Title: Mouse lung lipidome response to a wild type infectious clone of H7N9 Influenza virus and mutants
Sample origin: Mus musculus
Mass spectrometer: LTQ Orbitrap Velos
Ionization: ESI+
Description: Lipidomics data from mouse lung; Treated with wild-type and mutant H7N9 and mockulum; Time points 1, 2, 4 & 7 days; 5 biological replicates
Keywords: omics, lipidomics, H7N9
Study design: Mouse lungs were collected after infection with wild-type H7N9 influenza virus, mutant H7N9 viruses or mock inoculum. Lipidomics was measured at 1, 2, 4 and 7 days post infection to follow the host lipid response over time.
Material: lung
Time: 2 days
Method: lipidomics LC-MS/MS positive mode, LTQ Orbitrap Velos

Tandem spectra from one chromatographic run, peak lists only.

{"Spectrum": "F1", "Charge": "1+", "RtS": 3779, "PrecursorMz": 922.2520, "mz_values": [237.0610, 311.0471, 429.2101, 371.0941, 355.1260, 607.1678, 445.1517, 207.0462, 281.0260, 533.2161, 340.9922, 459.1797, 385.1527, 519.2228, 503.2280, 266.9577], "intensity_values": [100, 14, 11, 10, 10, 9, 8, 8, 8, 7, 7, 6, 6, 6, 4, 4]}

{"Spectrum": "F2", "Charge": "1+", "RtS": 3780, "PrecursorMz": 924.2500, "mz_values": [237.0789, 238.0795, 239.0755, 311.1002, 173.1198, 385.2783, 420.7400, 585.7654, 841.5825, 225.0441, 188.9457, 175.8439, 271.1408, 199.9758, 523.2956], "intensity_values": [100, 28, 21, 6, 4, 4, 4, 4, 4, 4, 4, 3, 3, 3, 3]}

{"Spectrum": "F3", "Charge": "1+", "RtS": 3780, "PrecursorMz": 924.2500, "mz_values": [237.0488, 237.9999, 239.0509, 311.2081, 431.1725, 371.1507, 355.1730, 429.1613, 430.1479, 447.1254, 313.1486, 357.1376, 207.1231, 609.1824, 521.3119, 373.1406, 356.0788, 372.0997], "intensity_values": [100, 26, 23, 11, 9, 9, 9, 7, 6, 5, 5, 5, 5, 5, 5, 5, 4, 4]}

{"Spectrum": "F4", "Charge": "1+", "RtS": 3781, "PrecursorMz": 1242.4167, "mz_values": [819.7139, 782.6857, 1183.1523, 1207.3857, 724.3900, 976.6624, 1104.0544, 1034.7050, 460.9320, 634.6694, 1015.0603, 927.7820, 644.3416, 882.9436, 1169.1135, 460.3148, 656.6741, 578.4133], "intensity_values": [100, 79, 71, 65, 56, 54, 53, 46, 43, 37, 36, 32, 30, 27, 27, 25, 24, 20]}

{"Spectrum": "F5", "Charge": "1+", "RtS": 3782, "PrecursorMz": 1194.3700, "mz_values": [431.1573, 1131.2416, 432.2988, 357.0714, 433.1483, 1117.1511, 506.0717, 358.0676, 283.0213, 355.1105, 356.0308, 1130.2478, 268.8871, 326.9386, 446.2390, 372.1066, 430.0444, 504.0013], "intensity_values": [100, 89, 85, 77, 74, 57, 46, 44, 31, 29, 28, 28, 23, 22, 21, 21, 21, 20]}

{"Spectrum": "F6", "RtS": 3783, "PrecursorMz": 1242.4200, "mz_values": [1124.0774, 1225.0066, 1139.7717, 1153.4818, 369.1086, 1186.0145, 1046.0001, 1183.4955, 1224.2081, 743.5491, 1013.6578, 930.7510, 843.9822, 605.4526, 697.3790, 1152.3258, 632.1998, 1182.1671], "intensity_values": [100, 87, 69, 68, 64, 56, 54, 54, 50, 46, 45, 40, 38, 38, 38, 36, 35, 34]}

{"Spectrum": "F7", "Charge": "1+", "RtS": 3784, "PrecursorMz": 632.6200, "mz_values": [265.2720, 264.2686, 266.2751, 283.2824, 282.2793, 253.2716, 252.2684, 284.2850, 614.6140, 613.6097, 254.2753, 95.0856], "intensity_values": [100, 87, 33, 23, 21, 13, 12, 7, 7, 5, 3, 3]}

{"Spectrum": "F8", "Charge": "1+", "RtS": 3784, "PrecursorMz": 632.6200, "mz_values": [614.6477, 613.7012, 265.2412, 264.2480, 602.6845, 266.2348, 601.6838, 283.2608, 282.2493, 612.9471, 367.3867], "intensity_values": [100, 75, 54, 53, 15, 15, 11, 7, 6, 5, 3]}

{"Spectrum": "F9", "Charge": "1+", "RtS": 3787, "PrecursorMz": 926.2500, "mz_values": [237.0106, 238.9886, 238.0630, 908.3074, 866.7760, 240.0092, 628.5048, 373.1179, 610.3273, 867.7423, 431.1107, 357.1437, 446.2109, 312.1251, 461.1548, 386.2226, 609.2339, 355.0460], "intensity_values": [100, 50, 46, 26, 23, 15, 13, 13, 9, 8, 8, 7, 7, 7, 7, 7, 6, 6]}

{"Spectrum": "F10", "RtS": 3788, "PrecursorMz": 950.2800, "mz_values": [810.7800, 932.7721, 931.9333, 890.6936, 873.2269, 889.8146, 892.6981, 577.4365, 874.7874, 389.2554, 906.3473, 237.1066, 891.6437, 615.4812, 666.6778, 533.4752, 888.0203, 809.8990], "intensity_values": [100, 91, 76, 33, 25, 22, 22, 18, 17, 17, 16, 16, 15, 14, 14, 13, 13, 13]}

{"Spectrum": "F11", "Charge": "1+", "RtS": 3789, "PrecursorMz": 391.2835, "mz_values": [279.0874, 148.9704, 113.0700, 166.9477, 260.9356, 71.0856, 373.3284], "intensity_values": [100, 95, 36, 23, 22, 13, 9]}

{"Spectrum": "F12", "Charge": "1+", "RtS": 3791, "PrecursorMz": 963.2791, "mz_values": [945.8002, 903.6862, 927.6941, 944.7200, 712.1074, 878.7344, 946.7540, 835.8292, 809.9468, 900.8463, 810.5717, 683.3917, 812.4510, 605.4392, 931.6912, 837.8015, 552.1237, 919.0417], "intensity_values": [100, 61, 24, 23, 22, 20, 20, 19, 19, 19, 16, 14, 13, 13, 13, 13, 13, 13]}

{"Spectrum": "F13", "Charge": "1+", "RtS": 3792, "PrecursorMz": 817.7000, "mz_values": [184.0161, 185.0245, 799.7878, 186.0339, 798.7704, 758.6562], "intensity_values": [100, 27, 15, 10, 7, 4]}

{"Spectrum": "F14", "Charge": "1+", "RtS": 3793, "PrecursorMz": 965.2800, "mz_values": [947.8229, 907.7483, 921.0249, 905.6995, 946.7053, 802.4043, 948.7837, 803.5900, 811.4501, 906.6479, 824.8151, 520.4119, 903.9725, 681.5835, 813.5944, 715.9697, 891.8694, 904.7358], "intensity_values": [100, 27, 27, 23, 17, 17, 16, 15, 15, 14, 14, 13, 13, 12, 12, 12, 12, 12]}

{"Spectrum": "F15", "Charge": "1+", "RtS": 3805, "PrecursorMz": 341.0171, "mz_values": [325.0015, 326.0604, 323.2066, 299.2654, 281.2043, 322.3241, 295.2210, 305.2832, 267.1646, 253.2178, 137.1420, 235.1833, 73.0485, 297.9218, 209.0609, 248.1960, 263.1971, 165.2048], "intensity_values": [100, 43, 30, 25, 23, 14, 11, 10, 9, 5, 5, 5, 5, 5, 4, 4, 4, 4]}

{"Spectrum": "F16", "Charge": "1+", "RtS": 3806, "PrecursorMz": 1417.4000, "mz_values": [1399.5052, 1357.4420, 1401.3519, 1195.4041, 1269.4729, 1262.8221, 1402.4066, 907.2119, 1374.4091, 1387.0670, 832.1621, 812.5167, 1362.3619, 806.3904, 1329.3193, 1103.2589, 491.4993, 1371.9379], "intensity_values": [100, 54, 48, 24, 22, 21, 20, 19, 14, 12, 11, 11, 10, 10, 9, 8, 6, 6]}

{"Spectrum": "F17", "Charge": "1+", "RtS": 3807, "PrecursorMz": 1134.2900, "mz_values": [447.2145, 357.0552, 355.0807, 445.2386, 373.1766, 371.1529, 372.1826, 343.0507, 446.1888, 431.1739, 430.1132, 341.0260, 342.0457, 448.1248, 356.1157, 281.1013, 267.0382, 374.1897], "intensity_values": [100, 97, 95, 80, 74, 72, 59, 58, 58, 54, 44, 42, 40, 39, 38, 33, 31, 31]}

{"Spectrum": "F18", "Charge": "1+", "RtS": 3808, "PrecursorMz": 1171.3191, "mz_values": [1153.9930, 1112.9729, 1155.4541, 560.4425, 835.7604, 837.8478, 705.3953, 503.1684, 775.9354, 1091.2872, 572.3016, 1010.5789, 324.8913, 969.0291, 765.6862, 1139.8837, 809.7870, 982.3558], "intensity_values": [100, 83, 61, 61, 61, 53, 43, 43, 42, 41, 39, 39, 39, 38, 35, 35, 33, 33]}

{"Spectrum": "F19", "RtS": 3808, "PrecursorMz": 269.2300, "mz_values": [213.1103, 251.1594, 175.1207, 199.1070, 93.0645, 189.1075, 177.1012, 227.1968, 159.0921, 173.0620, 187.1052, 161.1474, 95.1010, 107.1263, 147.0485, 121.0696, 185.1420, 145.0215], "intensity_values": [100, 43, 40, 34, 30, 30, 28, 27, 22, 22, 21, 20, 19, 18, 14, 14, 14, 13]}

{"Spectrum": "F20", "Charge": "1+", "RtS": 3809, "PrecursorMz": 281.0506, "mz_values": [263.1330, 245.1562, 235.2319, 264.0998, 253.2323, 223.1097, 246.1506, 207.0738, 239.2534, 225.0449, 161.1368, 163.1567, 169.0844, 155.1106, 109.0814, 123.1132, 97.0901, 147.1413], "intensity_values": [100, 27, 18, 14, 10, 8, 6, 6, 6, 5, 5, 5, 5, 4, 4, 4, 4, 3]}

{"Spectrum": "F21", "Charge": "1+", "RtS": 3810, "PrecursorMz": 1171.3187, "mz_values": [1125.6338, 1108.8951, 706.4163, 836.6486, 914.5859, 1153.0944, 835.7478, 766.9768, 1112.1488, 921.6458, 605.7371, 627.6816, 620.3745, 979.4199, 951.0571, 1032.9915, 866.9701, 841.3375], "intensity_values": [100, 73, 71, 68, 62, 57, 56, 55, 52, 52, 42, 42, 41, 41, 41, 40, 35, 34]}

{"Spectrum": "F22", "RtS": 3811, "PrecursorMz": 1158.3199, "mz_values": [445.2144, 371.0585, 355.0686, 429.1809, 340.9771, 267.0540, 1098.7104, 1140.7787, 519.3885, 892.3358, 906.5728, 1039.8842, 996.9327, 325.0654, 1097.9415, 907.7988, 250.9576, 996.2740], "intensity_values": [100, 94, 84, 73, 51, 24, 20, 19, 16, 16, 14, 14, 14, 14, 13, 13, 13, 12]}

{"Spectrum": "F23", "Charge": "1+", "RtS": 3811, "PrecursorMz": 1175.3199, "mz_values": [1158.4364, 429.2418, 355.1139, 1131.2467, 835.9860, 342.1309, 1116.9418, 1130.1019, 1094.3197, 603.9567, 947.3083, 1056.7615, 1008.0439, 637.3131, 1101.9769, 281.0113, 402.3204, 1093.0387], "intensity_values": [100, 70, 60, 49, 43, 43, 38, 35, 32, 32, 30, 29, 29, 28, 27, 26, 24, 24]}

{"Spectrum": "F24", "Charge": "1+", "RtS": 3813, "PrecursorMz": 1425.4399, "mz_values": [1365.9701, 1407.3922, 849.5569, 1409.2723, 825.7531, 852.4424, 1158.6455, 1389.3350, 1197.1073, 858.6758, 1395.0692, 416.0403, 850.4323, 735.7803, 1378.4515, 1213.1376, 833.3341], "intensity_values": [100, 70, 45, 44, 41, 38, 36, 34, 33, 32, 29, 25, 22, 20, 20, 16, 14]}

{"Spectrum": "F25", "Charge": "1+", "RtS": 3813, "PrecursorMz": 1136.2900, "mz_values": [741.5221, 900.5996, 242.1055, 580.2099, 323.0330, 301.0705, 242.0020, 361.1805, 204.9980], "intensity_values": [100, 87, 82, 82, 76, 74, 73, 72, 72]}

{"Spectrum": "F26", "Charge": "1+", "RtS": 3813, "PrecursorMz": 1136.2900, "mz_values": [373.1119, 357.1016, 372.1952, 355.1191, 447.1641, 431.1710, 343.0766, 448.1400, 342.1530, 432.1057, 446.1373, 374.0909, 449.1583, 433.1617, 359.1105, 356.0700, 358.1196, 375.1944], "intensity_values": [100, 83, 67, 58, 51, 51, 49, 48, 44, 44, 42, 40, 40, 38, 37, 35, 35, 34]}

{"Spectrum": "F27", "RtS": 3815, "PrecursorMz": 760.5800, "mz_values": [619.6420, 183.9615, 505.0934, 281.0063, 742.7126, 393.2924, 392.2825, 504.1075, 283.0114, 431.0625, 184.8019, 394.3361, 365.2711, 503.0990, 281.9783, 421.3641, 429.0810], "intensity_values": [100, 89, 10, 9, 7, 6, 5, 5, 5, 4, 4, 3, 3, 3, 3, 3, 3]}

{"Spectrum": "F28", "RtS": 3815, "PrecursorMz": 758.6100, "mz_values": [392.2926, 420.3676, 364.2648, 740.7168, 367.3566, 503.1492, 184.0495, 281.0592, 390.2864, 429.1093, 395.3841, 617.6240, 699.5447, 339.2838, 392.9543, 341.0493, 369.3987, 355.1330], "intensity_values": [100, 46, 41, 34, 28, 28, 24, 23, 16, 16, 15, 13, 11, 8, 6, 4, 4, 4]}

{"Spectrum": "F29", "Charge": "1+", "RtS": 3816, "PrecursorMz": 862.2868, "mz_values": [237.0789, 678.6151, 207.9976, 184.0731, 146.9815, 679.6263, 311.0978, 802.6077, 120.9660], "intensity_values": [100, 19, 15, 11, 9, 7, 5, 4, 3]}

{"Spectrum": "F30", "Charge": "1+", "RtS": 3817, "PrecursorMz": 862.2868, "mz_values": [237.0340, 802.6201, 803.6096, 311.0725, 371.0865, 677.5913, 775.6050, 355.0284, 206.9838, 445.1017, 679.5909, 459.1479, 655.6362, 607.1649, 385.1504, 844.7521, 678.6207, 519.1080], "intensity_values": [100, 72, 64, 15, 12, 10, 9, 9, 8, 7, 7, 6, 6, 5, 5, 5, 5, 4]}

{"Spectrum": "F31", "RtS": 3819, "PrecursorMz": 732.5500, "mz_values": [184.0058, 364.2531, 591.5862, 714.6743, 420.3154, 369.3915, 392.3239, 715.6986, 393.3047, 365.3179], "intensity_values": [100, 25, 24, 14, 12, 8, 6, 6, 5, 3]}

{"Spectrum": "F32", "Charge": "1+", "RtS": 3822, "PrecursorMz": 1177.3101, "mz_values": [1159.7545, 429.1900, 1117.7089, 1158.8192, 356.1462, 979.7753, 797.8818, 355.0558, 810.7572, 631.6785, 1059.1963, 1133.9199, 1101.6937, 491.6743, 1093.1246, 1116.5897, 650.6394, 526.3513], "intensity_values": [100, 99, 99, 93, 67, 65, 60, 55, 52, 51, 48, 48, 45, 45, 44, 44, 42, 40]}

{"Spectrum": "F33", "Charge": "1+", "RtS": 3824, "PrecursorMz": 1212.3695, "mz_values": [1195.1292, 1196.0132, 1152.7063, 613.3422, 1169.9922, 1153.9781, 956.6364, 1150.4664, 911.4521, 896.1091, 1073.0315, 1031.8920, 820.5000, 1170.9438, 1081.3595, 1014.9478, 614.4129, 885.7878], "intensity_values": [100, 64, 59, 37, 36, 35, 33, 30, 29, 27, 27, 24, 23, 22, 22, 21, 21, 21]}

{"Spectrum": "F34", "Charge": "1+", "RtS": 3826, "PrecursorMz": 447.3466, "mz_values": [289.0541, 141.0470, 307.1313, 85.0955, 148.9530], "intensity_values": [100, 74, 30, 14, 6]}

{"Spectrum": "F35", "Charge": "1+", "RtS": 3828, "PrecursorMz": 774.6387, "mz_values": [183.9759, 633.6028, 731.5072, 756.7065, 390.2523, 650.5862], "intensity_values": [100, 61, 16, 11, 7, 7]}

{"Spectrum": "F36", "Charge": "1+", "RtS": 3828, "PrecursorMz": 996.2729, "mz_values": [237.0535, 835.7332, 238.0376, 311.1417, 978.9607, 979.9595, 356.0152, 355.0415, 371.1649, 460.1675, 430.1086, 341.0490, 312.1858, 385.1820, 459.2440, 207.0388, 281.2375, 608.2459], "intensity_values": [100, 63, 43, 13, 12, 11, 11, 10, 10, 8, 8, 7, 7, 6, 6, 6, 5, 5]}

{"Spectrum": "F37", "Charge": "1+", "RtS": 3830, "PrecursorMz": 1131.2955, "mz_values": [355.1202, 371.0938, 429.0950, 341.0093, 281.0330, 356.0800, 445.1640, 373.0636, 372.0260, 266.9414, 357.0828, 430.1584, 446.0820, 431.1462, 325.0596, 342.1037, 447.1592, 343.0813], "intensity_values": [100, 69, 50, 47, 46, 45, 43, 43, 41, 37, 36, 36, 35, 34, 30, 25, 23, 18]}

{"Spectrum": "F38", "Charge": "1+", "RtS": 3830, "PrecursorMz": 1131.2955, "mz_values": [355.1285, 371.1147, 445.1507, 429.0602, 341.0082, 356.1178, 281.1183, 267.0834, 430.1052, 446.1904, 372.1743, 520.2151, 342.0308, 519.1544, 250.9985, 325.0144, 504.2679, 503.2348], "intensity_values": [100, 92, 73, 60, 53, 49, 39, 37, 33, 32, 31, 28, 19, 18, 18, 18, 13, 10]}

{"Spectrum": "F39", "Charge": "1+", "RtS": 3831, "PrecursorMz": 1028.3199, "mz_values": [237.0791, 238.0800, 239.0753, 223.0639, 225.0424, 163.0604, 149.0444], "intensity_values": [100, 22, 12, 10, 4, 4, 3]}

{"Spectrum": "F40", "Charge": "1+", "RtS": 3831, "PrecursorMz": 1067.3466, "mz_values": [1012.7095, 1049.9496, 635.5519, 1050.9834, 786.6538, 966.5298, 1032.6948, 1008.1833, 980.0223, 838.7952, 581.5253, 821.5845, 837.7369, 861.3369, 1011.7260, 759.6212, 923.7812, 699.1789], "intensity_values": [100, 56, 34, 32, 29, 23, 21, 17, 16, 16, 15, 15, 14, 13, 12, 12, 11, 10]}

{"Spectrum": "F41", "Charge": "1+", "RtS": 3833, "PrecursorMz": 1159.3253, "mz_values": [355.0589, 429.1351, 371.1166, 445.1793, 1111.1853, 356.2099, 357.0729, 1114.8706, 340.9265, 372.1532, 267.0564, 341.9543, 1075.0684, 533.2947, 503.2137, 503.8858, 958.8992, 836.0736], "intensity_values": [100, 94, 50, 50, 44, 43, 39, 38, 34, 29, 29, 28, 28, 27, 21, 21, 20, 19]}

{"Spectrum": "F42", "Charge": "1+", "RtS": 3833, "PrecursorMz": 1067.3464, "mz_values": [635.5338, 1050.1567, 1011.6183, 1049.3004, 757.8282, 1007.8348, 715.6345, 836.7411, 801.6047, 760.6605, 982.2877, 759.5244, 837.7654, 785.8762, 431.3864, 803.8484, 758.5573, 412.3478], "intensity_values": [100, 88, 63, 52, 39, 31, 31, 30, 29, 27, 27, 26, 25, 25, 24, 22, 21, 20]}

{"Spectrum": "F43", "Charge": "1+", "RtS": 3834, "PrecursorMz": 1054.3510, "mz_values": [977.3110, 1036.0286, 1037.1790, 995.2271, 402.2033, 281.0650, 355.1682, 847.4424, 993.8704, 1037.8892, 429.2754, 1008.1597, 237.1531, 503.2523, 341.1769, 924.8970, 755.0443, 950.7986], "intensity_values": [100, 62, 28, 24, 23, 20, 17, 14, 13, 13, 13, 12, 12, 12, 10, 10, 10, 9]}

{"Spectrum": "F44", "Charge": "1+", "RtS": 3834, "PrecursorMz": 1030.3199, "mz_values": [237.0791, 239.0757, 238.0798, 223.0617, 163.0609, 432.7508, 820.3211, 137.9031, 809.6837, 225.0460, 225.0526, 392.2546, 763.0904, 767.7627, 281.7890, 552.3611, 163.8644, 155.0637], "intensity_values": [100, 48, 44, 11, 6, 5, 4, 4, 4, 4, 4, 4, 3, 3, 3, 3, 3, 3]}

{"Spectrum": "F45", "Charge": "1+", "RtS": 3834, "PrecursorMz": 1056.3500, "mz_values": [979.2856, 1038.0139, 445.2509, 1038.8943, 267.2740, 925.9205, 405.0500, 652.5037, 997.0060, 1039.6560, 898.0968, 996.1304, 371.0259, 960.0388, 982.8032, 859.6746, 998.0732, 999.0419], "intensity_values": [100, 51, 29, 27, 27, 26, 16, 15, 13, 13, 13, 12, 12, 11, 11, 11, 11, 11]}

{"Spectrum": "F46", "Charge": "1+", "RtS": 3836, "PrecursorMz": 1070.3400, "mz_values": [445.1924, 371.1489, 429.1667, 355.1323, 341.0710, 267.1193, 519.2305, 281.1222, 324.9868, 503.2733, 1010.2023, 593.2150, 1021.4261, 998.1602, 1052.1025, 415.1410, 1013.1455, 326.9349], "intensity_values": [100, 83, 58, 54, 38, 36, 27, 26, 22, 19, 10, 10, 9, 8, 8, 8, 7, 7]}

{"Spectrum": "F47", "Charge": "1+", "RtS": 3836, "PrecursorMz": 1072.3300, "mz_values": [445.1857, 341.0209, 447.1657, 371.1391, 355.0747, 281.0903, 429.0929, 446.1128, 356.0104, 372.1602, 373.1491, 343.0589, 267.0074, 430.1895, 342.0950, 520.1660, 357.1172, 268.0738], "intensity_values": [100, 78, 74, 71, 53, 52, 48, 42, 39, 39, 36, 31, 28, 26, 24, 19, 19, 17]}

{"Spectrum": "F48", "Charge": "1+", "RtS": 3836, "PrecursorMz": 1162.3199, "mz_values": [356.8530, 429.2587, 371.1668, 1113.3451, 1144.1056, 431.1494, 623.3035, 1063.2241, 1103.2096, 447.2479, 355.1687, 343.0541, 373.2349, 877.6364, 1117.8752, 342.1660, 341.0649, 825.7255], "intensity_values": [100, 94, 83, 75, 74, 68, 53, 52, 46, 46, 43, 41, 41, 41, 40, 40, 39, 39]}

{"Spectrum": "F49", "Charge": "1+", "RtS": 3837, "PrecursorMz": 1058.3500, "mz_values": [1040.9279, 1040.1755, 981.5267, 805.6898, 356.1374, 1015.7329, 801.4481, 357.0463, 845.3044, 565.1868, 979.3359, 299.0219, 505.1403, 971.7197, 516.6074, 973.7893, 355.0462, 825.9889], "intensity_values": [100, 69, 47, 45, 42, 40, 39, 33, 32, 30, 30, 29, 28, 28, 28, 27, 27, 27]}

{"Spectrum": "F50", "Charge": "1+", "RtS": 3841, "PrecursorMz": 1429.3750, "mz_values": [445.2983, 1284.7928, 797.3826, 1247.1890, 880.6199, 1071.8893, 343.2483, 355.1544, 670.9259, 490.3853, 370.8799], "intensity_values": [100, 96, 76, 62, 60, 44, 43, 39, 26, 24, 22]}

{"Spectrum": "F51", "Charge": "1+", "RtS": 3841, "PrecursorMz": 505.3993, "mz_values": [487.4984, 283.0656, 281.0492, 417.1098, 460.4332, 282.0006, 488.4017, 496.9787, 489.0771, 445.4352, 446.6945, 343.0843, 459.7513, 447.3752, 486.5775, 221.1437, 449.3727, 469.5389], "intensity_values": [100, 71, 43, 41, 37, 29, 21, 18, 17, 16, 14, 13, 12, 12, 11, 8, 7, 7]}

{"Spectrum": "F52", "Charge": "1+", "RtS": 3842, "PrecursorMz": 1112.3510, "mz_values": [1095.2512, 1096.0311, 1053.9174, 1052.9014, 867.0239, 965.9786, 1049.5513, 812.6238, 1037.8248, 1067.9171, 517.5135, 1077.0210, 599.5865, 796.7162, 889.0094, 1055.8500, 538.2172, 1068.9709], "intensity_values": [100, 89, 48, 47, 21, 19, 19, 17, 17, 16, 15, 15, 14, 14, 14, 13, 13, 13]}

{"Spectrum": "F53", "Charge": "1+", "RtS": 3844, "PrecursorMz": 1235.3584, "mz_values": [1186.4358, 503.2003, 1200.2924, 1173.7184, 1087.3787, 430.1469, 1218.1180, 356.1225, 342.0861, 429.1157, 601.9900, 1216.9675, 908.2140, 1088.9790, 1119.5262, 504.0358, 281.1647, 1185.1700], "intensity_values": [100, 74, 47, 28, 24, 21, 20, 15, 15, 15, 14, 14, 13, 13, 10, 10, 10, 9]}

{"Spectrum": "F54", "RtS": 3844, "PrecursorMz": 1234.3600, "mz_values": [1185.2904, 429.0557, 503.1806, 1174.3041, 1215.6475, 622.4243, 355.1168, 341.1022, 1188.6162, 845.6047, 327.0643, 867.1201, 415.3318, 842.0197, 864.4264, 281.1599, 1216.6205, 1198.5187], "intensity_values": [100, 69, 15, 13, 13, 13, 10, 9, 8, 8, 8, 8, 7, 7, 6, 6, 5, 5]}

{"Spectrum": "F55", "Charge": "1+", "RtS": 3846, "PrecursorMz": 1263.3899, "mz_values": [429.1561, 355.0894, 430.1011, 356.1324, 1200.3700, 341.0859, 504.1597, 267.0359, 1170.3353, 503.2825, 1185.5795, 325.2603, 445.4355, 326.9876, 372.2587, 339.2522, 1186.4482, 816.2655], "intensity_values": [100, 85, 58, 47, 37, 34, 32, 24, 21, 17, 17, 12, 11, 9, 8, 8, 8, 7]}

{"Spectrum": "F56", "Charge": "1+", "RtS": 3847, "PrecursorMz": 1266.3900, "mz_values": [430.2097, 355.1327, 1203.3336, 431.2209, 1189.3773, 935.0417, 429.1275, 503.0946, 341.2283, 723.6293, 579.3796, 505.1519, 1249.3965, 357.0175, 1223.0188, 343.0395, 283.0384, 358.2537], "intensity_values": [100, 63, 52, 37, 32, 30, 27, 26, 18, 17, 17, 16, 15, 14, 14, 13, 13, 13]}

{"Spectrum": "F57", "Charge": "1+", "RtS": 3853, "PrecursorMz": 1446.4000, "mz_values": [847.3481, 472.2595, 1386.1636, 1022.9030, 875.5154, 1228.8379, 871.5909, 873.4832, 981.3937, 1071.3633, 862.2280, 625.9441, 1400.2856, 573.6655], "intensity_values": [100, 87, 85, 84, 72, 70, 67, 63, 57, 38, 37, 28, 26, 21]}

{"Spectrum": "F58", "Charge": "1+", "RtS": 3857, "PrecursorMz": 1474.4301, "mz_values": [875.4841, 873.6471, 599.5984, 600.6443, 719.6249, 876.5684, 602.8545, 849.8002, 601.6184, 847.5929, 897.7262, 429.0484], "intensity_values": [100, 91, 56, 18, 13, 13, 12, 10, 10, 8, 7, 5]}

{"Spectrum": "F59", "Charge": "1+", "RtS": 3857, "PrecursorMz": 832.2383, "mz_values": [355.0704, 299.0622, 221.0846, 281.0516, 149.0451, 285.0101, 359.0291, 415.0373, 239.0952, 225.0432, 341.0185, 344.9770, 400.9854, 167.0556, 429.0894, 418.9960, 266.9995], "intensity_values": [100, 45, 40, 35, 32, 26, 25, 22, 20, 19, 16, 10, 9, 7, 6, 5, 5]}

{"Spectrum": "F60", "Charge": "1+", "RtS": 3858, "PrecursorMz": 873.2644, "mz_values": [813.7179, 814.6354, 854.7900, 599.6061, 855.7223, 687.7134, 812.9896, 829.6163, 183.9516, 578.3984, 731.7540, 827.5544, 785.7811, 689.7230, 815.6219, 732.8018, 843.8193, 836.8812], "intensity_values": [100, 69, 40, 38, 24, 20, 19, 17, 14, 13, 10, 9, 9, 8, 7, 7, 7, 6]}

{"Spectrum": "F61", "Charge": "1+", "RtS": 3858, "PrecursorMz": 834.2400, "mz_values": [149.0449, 221.0844, 299.0620, 285.0098, 355.0701, 281.0513, 225.0430, 357.0676, 239.0949, 359.0289, 301.0593, 356.0708, 287.0067, 286.0097, 300.0626, 283.0489, 344.9760, 282.0514], "intensity_values": [100, 74, 71, 70, 62, 56, 45, 42, 33, 31, 29, 29, 29, 26, 24, 23, 22, 20]}

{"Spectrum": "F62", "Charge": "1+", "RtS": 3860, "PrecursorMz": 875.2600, "mz_values": [831.6443, 832.6798, 733.7219, 734.7736, 691.2828, 857.8063, 751.6576, 815.7532, 183.9796, 355.1388, 812.9875, 818.0334, 752.7695, 801.6726, 720.8872, 571.2825, 309.2029, 835.8955], "intensity_values": [100, 79, 72, 48, 14, 13, 12, 11, 11, 10, 9, 8, 7, 6, 6, 5, 5, 3]}

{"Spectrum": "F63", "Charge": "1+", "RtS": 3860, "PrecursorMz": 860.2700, "mz_values": [801.6809, 675.6333, 355.0585, 772.5071, 842.8770, 773.5673, 841.8341, 800.6370, 429.2379, 674.6472, 653.7695, 207.9489, 503.1896, 676.7148, 816.6976, 762.7520, 774.3245, 603.7119], "intensity_values": [100, 65, 59, 53, 49, 48, 41, 41, 25, 23, 23, 22, 17, 16, 15, 15, 13, 12]}

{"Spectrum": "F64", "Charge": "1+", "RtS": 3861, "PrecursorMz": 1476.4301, "mz_values": [876.5814, 874.3816, 1476.4309, 877.4802, 1195.7698, 601.6251, 875.5562, 856.3242, 1236.4923, 1430.6084, 873.4481, 1256.8717, 742.8766, 1446.4946, 603.5975, 602.6194, 599.4959, 369.2997], "intensity_values": [100, 45, 43, 24, 23, 22, 18, 17, 14, 11, 11, 9, 8, 7, 6, 5, 4, 3]}

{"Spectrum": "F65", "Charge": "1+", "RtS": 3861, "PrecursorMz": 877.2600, "mz_values": [735.7311, 736.7671, 833.6019, 859.8390, 860.8083, 355.2226, 759.7437, 371.2104, 356.1274, 372.1590, 429.1405, 446.1938, 671.8365, 430.0529, 184.1127, 605.6803, 578.0803, 564.2440], "intensity_values": [100, 95, 46, 30, 19, 14, 14, 14, 14, 13, 13, 12, 11, 11, 9, 9, 9, 8]}

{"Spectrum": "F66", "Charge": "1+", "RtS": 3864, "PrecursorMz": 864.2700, "mz_values": [805.6851, 804.6821, 681.4650, 782.7197, 803.9240, 845.9437, 679.5688, 846.7677, 818.9497, 678.7104, 656.6585, 562.9321, 776.4850, 357.2092, 184.0162, 777.7920, 209.0164, 806.7729], "intensity_values": [100, 31, 25, 15, 15, 14, 13, 11, 11, 10, 9, 7, 6, 5, 5, 5, 5, 5]}

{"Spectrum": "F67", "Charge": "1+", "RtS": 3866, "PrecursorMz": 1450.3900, "mz_values": [1297.7078, 1296.5088, 1244.7905, 178.8549, 1248.5341, 420.9887, 722.2453, 1261.4208, 1052.5962, 850.6221, 846.6606, 227.8549, 111.1483, 676.1495, 1258.7067, 213.2433, 1278.7892, 485.6792], "intensity_values": [100, 54, 26, 23, 22, 22, 21, 20, 20, 20, 20, 19, 18, 18, 18, 17, 17, 17]}

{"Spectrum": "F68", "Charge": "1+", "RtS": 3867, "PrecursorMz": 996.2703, "mz_values": [237.0158, 311.0825, 355.0378, 371.0792, 429.1044, 445.1381, 607.1237, 533.1520, 681.2094, 341.0592, 503.1168, 459.2467, 281.0046, 385.1794, 267.0245], "intensity_values": [100, 17, 14, 13, 10, 9, 9, 7, 6, 6, 6, 5, 5, 4, 3]}

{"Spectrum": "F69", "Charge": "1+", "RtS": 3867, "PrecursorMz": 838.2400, "mz_values": [654.6127, 357.0677, 358.0681, 359.0658, 778.6052, 146.9818, 184.0732, 149.0447, 655.6233, 301.0591, 221.0840, 283.0485, 356.0700, 223.0806, 151.0415, 287.0066, 355.0694, 300.0619], "intensity_values": [100, 62, 42, 42, 41, 41, 40, 31, 30, 28, 26, 23, 22, 20, 18, 17, 17, 16]}

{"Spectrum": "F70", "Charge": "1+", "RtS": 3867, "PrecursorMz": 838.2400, "mz_values": [778.6573, 779.6393, 357.0845, 358.0560, 359.0520, 838.2294, 356.0921, 355.0488, 283.0266, 653.5887, 360.1244, 507.0999, 284.0388, 821.1184, 777.7491, 361.1408, 432.1985, 281.0359], "intensity_values": [100, 58, 48, 36, 34, 19, 16, 13, 11, 11, 11, 9, 8, 8, 6, 6, 6, 5]}

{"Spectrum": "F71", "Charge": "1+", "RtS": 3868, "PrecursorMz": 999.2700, "mz_values": [237.0789, 238.0793, 239.0755, 240.0751, 224.0628, 223.0644], "intensity_values": [100, 37, 23, 4, 4, 4]}

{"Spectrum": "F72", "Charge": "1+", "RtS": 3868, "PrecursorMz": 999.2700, "mz_values": [236.9839, 237.9906, 239.0076, 311.1657, 239.9659, 312.1024, 355.0885, 313.1025, 386.1390, 837.7574, 356.0588, 432.1413, 372.1528, 980.9922, 967.3358, 371.2272, 506.2677, 447.1392], "intensity_values": [100, 44, 38, 13, 11, 11, 10, 10, 9, 9, 8, 7, 7, 7, 7, 7, 7, 6]}

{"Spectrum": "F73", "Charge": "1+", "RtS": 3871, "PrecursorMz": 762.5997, "mz_values": [183.9723, 663.4431, 577.5496, 621.6304, 184.9743], "intensity_values": [100, 15, 7, 6, 3]}

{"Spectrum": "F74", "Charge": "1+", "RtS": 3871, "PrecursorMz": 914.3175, "mz_values": [855.6235, 895.8745, 896.9260, 854.8208, 853.7285, 731.6836, 827.7421, 856.5294, 868.1957, 851.8981, 877.9916, 829.6342, 613.4960, 630.4978, 871.7495, 615.5530, 306.0480, 307.0867], "intensity_values": [100, 41, 31, 23, 21, 13, 8, 6, 6, 5, 5, 5, 5, 4, 4, 4, 4, 4]}
